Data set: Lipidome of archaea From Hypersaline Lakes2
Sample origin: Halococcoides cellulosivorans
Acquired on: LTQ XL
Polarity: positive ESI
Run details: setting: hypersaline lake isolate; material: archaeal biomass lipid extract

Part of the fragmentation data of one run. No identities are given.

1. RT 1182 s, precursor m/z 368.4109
big peaks (above 30% of base peak) at m/z 333.344; 351.374.
mid-size peaks (5-30%) at m/z 179.228; 189.235; 193.213; 203.240; 207.150; 217.266; 221.193; 235.276; 237.191; 263.150.
small peaks (below 5%) at m/z 95.113; 121.149; 133.121; 137.148; 143.032; 151.170; 153.189; 171.203; 175.186; 177.209; 183.117; 195.251; 197.139; 209.168; 245.258; 251.219; 253.296; 259.266; 352.423.

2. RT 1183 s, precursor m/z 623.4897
big peaks (above 30% of base peak) at m/z 177.230; 341.317; 371.400; 385.327; 535.570.
mid-size peaks (5-30%) at m/z 221.237; 265.304; 283.262; 309.313; 327.335; 353.315; 372.420; 386.313; 491.560; 536.538; 579.586; 580.614.
small peaks (below 5%) at m/z 169.108; 175.120; 183.178; 222.142; 223.165; 253.267; 266.254; 267.297; 310.280; 429.351; 492.798; 517.513; 605.378.

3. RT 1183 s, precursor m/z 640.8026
big peaks (above 30% of base peak) at m/z 621.561; 622.760; 623.536; 624.492.
mid-size peaks (5-30%) at m/z 371.339.
small peaks (below 5%) at m/z 177.204; 221.187; 265.227; 309.283; 341.324; 353.407; 385.421; 535.401; 579.517; 625.580.

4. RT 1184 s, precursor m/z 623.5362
big peaks (above 30% of base peak) at m/z 133.165; 341.378; 371.302; 385.370.
mid-size peaks (5-30%) at m/z 221.226; 265.277; 283.336; 297.350; 309.220; 327.403; 339.325; 353.288; 372.371; 383.319; 386.336; 533.511; 535.568; 536.534; 577.514; 579.578; 580.584.
small peaks (below 5%) at m/z 161.194; 222.201; 223.202; 239.285; 267.286; 342.276; 354.285; 428.740; 447.432; 491.566; 515.524; 534.501; 578.532; 603.335; 605.304.

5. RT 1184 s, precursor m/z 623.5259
big peaks (above 30% of base peak) at m/z 177.114; 371.262.
mid-size peaks (5-30%) at m/z 133.119; 221.184; 265.228; 283.170; 309.257; 327.321; 339.275; 340.252; 341.348; 353.286; 372.351; 383.284; 384.314; 385.423; 533.448; 534.485; 535.511; 577.396; 578.427; 579.503.
small peaks (below 5%) at m/z 139.172; 161.204; 178.213; 195.123; 223.153; 239.140; 297.228; 427.102; 428.333; 447.695; 491.575; 515.337; 603.411; 605.197.

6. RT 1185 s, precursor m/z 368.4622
big peaks (above 30% of base peak) at m/z 333.302; 350.395; 351.342.
mid-size peaks (5-30%) at m/z 97.134; 151.178; 207.259; 221.244; 235.255; 263.325; 352.392.
small peaks (below 5%) at m/z 163.192; 165.185; 171.191; 175.185; 177.217; 181.137; 183.092; 185.168; 191.238; 195.132; 197.201; 213.135; 217.248; 225.213; 231.271; 233.206; 239.275; 245.308; 259.236; 277.203.

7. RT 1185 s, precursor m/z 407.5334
big peaks (above 30% of base peak) at m/z 360.413.

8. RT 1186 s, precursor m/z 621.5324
big peaks (above 30% of base peak) at m/z 177.165; 339.270; 371.343.
mid-size peaks (5-30%) at m/z 221.257; 265.216; 309.309; 327.407; 353.298; 372.394; 383.377; 489.590; 515.423; 533.565; 534.608; 577.594; 578.587.
small peaks (below 5%) at m/z 178.116; 179.229; 195.243; 223.158; 239.283; 249.193; 266.185; 267.166; 275.274; 293.337; 310.346; 328.401; 354.336; 427.244; 428.432; 471.534; 490.516; 602.861; 603.577; 604.593.

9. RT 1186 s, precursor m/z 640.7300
big peaks (above 30% of base peak) at m/z 621.535; 622.546; 623.487; 624.525.
mid-size peaks (5-30%) at m/z 371.256.
small peaks (below 5%) at m/z 133.095; 177.087; 221.163; 265.182; 309.300; 339.277; 341.355; 353.230; 372.402; 383.380; 385.321; 533.578; 535.502; 577.621; 625.632.

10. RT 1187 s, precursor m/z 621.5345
big peaks (above 30% of base peak) at m/z 133.100; 177.213; 339.276; 371.318; 533.523.
mid-size peaks (5-30%) at m/z 221.236; 239.280; 265.211; 283.284; 295.307; 309.349; 327.290; 340.333; 353.258; 372.418; 383.255; 384.393; 489.553; 515.523; 534.622; 577.514; 578.542.
small peaks (below 5%) at m/z 125.152; 131.108; 161.134; 178.119; 179.210; 266.229; 310.267; 354.434; 426.816; 427.501; 445.430; 471.369; 516.334; 602.861.

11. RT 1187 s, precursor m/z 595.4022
big peaks (above 30% of base peak) at m/z 133.147; 177.136; 313.353; 357.202; 371.288; 507.487.
mid-size peaks (5-30%) at m/z 221.085; 265.182; 283.197; 309.281; 314.242; 327.309; 353.366; 358.350; 372.394; 508.474; 551.482; 552.489; 575.374.
small peaks (below 5%) at m/z 134.171; 178.196; 179.228; 222.167; 223.230; 225.261; 239.031; 266.256; 328.309; 355.387; 399.388; 401.288; 463.435; 488.850; 489.465; 576.466; 577.282.

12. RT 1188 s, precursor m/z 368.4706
big peaks (above 30% of base peak) at m/z 333.406; 351.416.
mid-size peaks (5-30%) at m/z 97.091; 139.186; 161.147; 179.192; 217.202; 235.240; 334.303.
small peaks (below 5%) at m/z 147.166; 153.203; 171.062; 203.124; 211.235; 227.262; 239.248; 253.296; 259.272; 276.856; 281.330; 352.241.

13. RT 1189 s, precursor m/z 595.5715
big peaks (above 30% of base peak) at m/z 133.125; 177.169; 313.271; 357.239; 371.364; 507.462.
mid-size peaks (5-30%) at m/z 221.226; 265.169; 269.232; 283.191; 309.275; 314.379; 327.323; 353.395; 358.259; 372.407; 401.054; 463.489; 508.478; 551.467; 552.556.
small peaks (below 5%) at m/z 141.163; 219.095; 222.281; 225.222; 266.222; 270.337; 310.315; 399.255; 419.409; 445.223; 464.507; 489.316; 575.466; 576.782; 577.538.

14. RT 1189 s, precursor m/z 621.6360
big peaks (above 30% of base peak) at m/z 339.272; 371.227; 383.277; 533.463.
mid-size peaks (5-30%) at m/z 133.166; 177.097; 221.188; 265.155; 283.228; 309.203; 327.199; 340.258; 353.323; 372.405; 384.406; 489.376; 515.283; 534.454; 577.455; 578.439.
small peaks (below 5%) at m/z 139.046; 178.170; 179.224; 195.126; 219.158; 223.266; 239.253; 310.183; 328.277; 337.417; 381.455; 427.070; 471.281; 516.471; 603.246.

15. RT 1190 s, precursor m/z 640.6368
big peaks (above 30% of base peak) at m/z 621.496; 622.553; 623.584.
mid-size peaks (5-30%) at m/z 371.302; 624.549.
small peaks (below 5%) at m/z 133.090; 177.221; 221.253; 265.246; 309.288; 339.233; 353.245; 372.448; 383.287; 385.447; 533.503; 577.464.

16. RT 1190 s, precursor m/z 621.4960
big peaks (above 30% of base peak) at m/z 177.152; 339.275; 371.341; 533.455.
mid-size peaks (5-30%) at m/z 133.162; 221.255; 265.257; 283.326; 295.256; 309.160; 327.282; 340.307; 353.365; 372.336; 383.283; 427.117; 489.489; 515.488; 534.579; 577.587; 578.554.
small peaks (below 5%) at m/z 151.035; 175.146; 178.097; 195.159; 222.225; 223.263; 239.292; 266.293; 310.367; 384.406; 445.357; 471.781; 490.429; 516.414; 603.426.

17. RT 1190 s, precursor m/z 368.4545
big peaks (above 30% of base peak) at m/z 350.412.
mid-size peaks (5-30%) at m/z 193.250; 249.253.
small peaks (below 5%) at m/z 139.134; 153.163; 157.193; 161.123; 167.126; 175.147; 179.149; 189.243; 197.128; 199.235; 203.156; 209.187; 211.202; 213.163; 217.168; 225.011; 241.273; 269.326; 295.359; 366.402.

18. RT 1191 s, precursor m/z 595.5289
big peaks (above 30% of base peak) at m/z 313.261; 357.244; 371.328; 507.482.
mid-size peaks (5-30%) at m/z 161.200; 221.261; 265.308; 269.302; 283.230; 309.369; 314.338; 327.380; 353.380; 358.316; 372.422; 401.104; 419.479; 508.558; 551.450; 552.540.
small peaks (below 5%) at m/z 131.034; 141.180; 155.148; 175.140; 178.194; 179.232; 222.122; 223.274; 249.103; 311.294; 463.374; 489.271; 490.392; 576.405; 577.308; 578.394.

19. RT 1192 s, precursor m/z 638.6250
big peaks (above 30% of base peak) at m/z 621.488; 622.463.
mid-size peaks (5-30%) at m/z 371.363; 623.506.
small peaks (below 5%) at m/z 177.153; 221.229; 265.237; 309.260; 339.289; 353.273; 383.450; 533.488; 619.646.

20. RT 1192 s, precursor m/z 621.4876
big peaks (above 30% of base peak) at m/z 339.263; 371.343.
mid-size peaks (5-30%) at m/z 133.153; 177.171; 221.211; 265.271; 283.217; 309.311; 327.289; 340.411; 353.203; 372.374; 383.385; 533.465; 534.535; 577.667.
small peaks (below 5%) at m/z 134.176; 151.105; 161.103; 178.232; 179.174; 195.235; 219.205; 222.233; 239.214; 310.203; 337.344; 382.761; 384.440; 427.232; 445.513; 489.510; 515.518; 577.037; 578.571; 603.358.

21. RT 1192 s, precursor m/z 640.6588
big peaks (above 30% of base peak) at m/z 621.565; 622.572; 623.461.
mid-size peaks (5-30%) at m/z 371.404; 624.540.
small peaks (below 5%) at m/z 221.262; 265.329; 309.260; 339.339; 341.310; 353.310; 372.393; 383.383; 385.351; 533.598; 579.593.

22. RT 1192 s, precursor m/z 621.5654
big peaks (above 30% of base peak) at m/z 177.191; 339.299; 371.335; 383.278.
mid-size peaks (5-30%) at m/z 133.144; 221.214; 265.234; 309.319; 327.359; 353.324; 372.331; 384.338; 489.466; 515.354; 533.572; 534.548; 577.616; 578.568.
small peaks (below 5%) at m/z 137.149; 151.082; 161.177; 175.082; 178.206; 219.256; 223.238; 266.163; 267.307; 337.247; 427.388; 445.461; 471.346; 516.364; 559.463; 576.252; 603.561; 604.499.

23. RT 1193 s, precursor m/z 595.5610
big peaks (above 30% of base peak) at m/z 133.067; 177.204; 313.267; 357.244; 371.284; 507.396.
mid-size peaks (5-30%) at m/z 221.171; 265.272; 269.339; 283.327; 309.301; 310.369; 314.387; 327.325; 353.255; 358.332; 368.436; 372.392; 463.421; 508.579; 551.453; 552.551; 576.516; 577.468.
small peaks (below 5%) at m/z 134.166; 175.184; 178.207; 225.070; 266.235; 401.092; 419.432; 489.375; 575.259; 578.485; 579.689; 593.544.

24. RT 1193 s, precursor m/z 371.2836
big peaks (above 30% of base peak) at m/z 133.128; 177.063; 283.305.
mid-size peaks (5-30%) at m/z 90.082; 134.180; 195.098; 221.079; 265.185; 327.231; 353.298.
small peaks (below 5%) at m/z 175.075; 178.167; 201.254; 309.243; 328.368; 369.764.

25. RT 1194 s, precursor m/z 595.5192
big peaks (above 30% of base peak) at m/z 177.205; 313.281; 357.200; 371.262; 507.473.
mid-size peaks (5-30%) at m/z 133.152; 221.180; 265.257; 283.251; 309.289; 314.244; 327.265; 353.383; 358.397; 372.426; 463.451; 508.518; 551.502; 552.360.
small peaks (below 5%) at m/z 134.141; 175.159; 178.174; 225.201; 239.131; 266.267; 267.322; 310.275; 328.365; 354.317; 400.971; 419.475; 445.176; 489.142; 490.258; 577.123; 578.314.

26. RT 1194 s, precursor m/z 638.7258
big peaks (above 30% of base peak) at m/z 621.540; 622.532; 623.489.
mid-size peaks (5-30%) at m/z 371.339; 619.525.
small peaks (below 5%) at m/z 265.168; 309.223; 311.327; 339.407; 368.419; 383.376; 533.595; 577.512.

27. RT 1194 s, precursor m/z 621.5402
big peaks (above 30% of base peak) at m/z 177.205; 339.290; 371.348.
mid-size peaks (5-30%) at m/z 133.123; 221.121; 265.248; 283.258; 295.333; 309.217; 327.244; 353.317; 372.347; 383.249; 384.310; 533.397; 534.554; 577.449; 578.588.
small peaks (below 5%) at m/z 134.147; 151.159; 175.164; 178.158; 239.269; 266.255; 275.303; 340.326; 354.299; 426.673; 489.425; 514.954; 515.673; 531.319; 575.463; 602.544; 603.445; 604.400.

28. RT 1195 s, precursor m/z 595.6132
big peaks (above 30% of base peak) at m/z 177.202; 313.259; 357.214; 371.314; 507.403.
mid-size peaks (5-30%) at m/z 221.231; 265.247; 269.216; 283.178; 309.306; 314.297; 327.236; 353.232; 358.304; 372.407; 463.473; 508.508; 551.421; 552.503; 577.399.
small peaks (below 5%) at m/z 175.154; 222.238; 223.270; 225.152; 239.136; 266.272; 354.385; 401.113; 419.333; 489.155; 547.661; 575.403; 576.688; 578.434; 579.646; 593.570.

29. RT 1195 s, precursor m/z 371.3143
big peaks (above 30% of base peak) at m/z 177.151; 283.325.
mid-size peaks (5-30%) at m/z 221.232; 265.288; 284.341; 327.300; 353.359.
small peaks (below 5%) at m/z 117.159; 134.052; 175.143; 222.179; 239.202; 266.302; 309.322; 328.201.

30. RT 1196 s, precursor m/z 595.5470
big peaks (above 30% of base peak) at m/z 133.134; 177.211; 313.318; 357.206; 371.349; 507.431.
mid-size peaks (5-30%) at m/z 161.208; 221.251; 265.279; 269.312; 283.302; 309.274; 314.356; 327.387; 353.403; 358.318; 372.372; 401.228; 508.459; 551.490; 552.516.
small peaks (below 5%) at m/z 175.104; 204.985; 222.259; 225.194; 266.318; 267.161; 310.230; 354.411; 419.358; 445.426; 463.395; 464.471; 489.209; 577.398; 578.452.
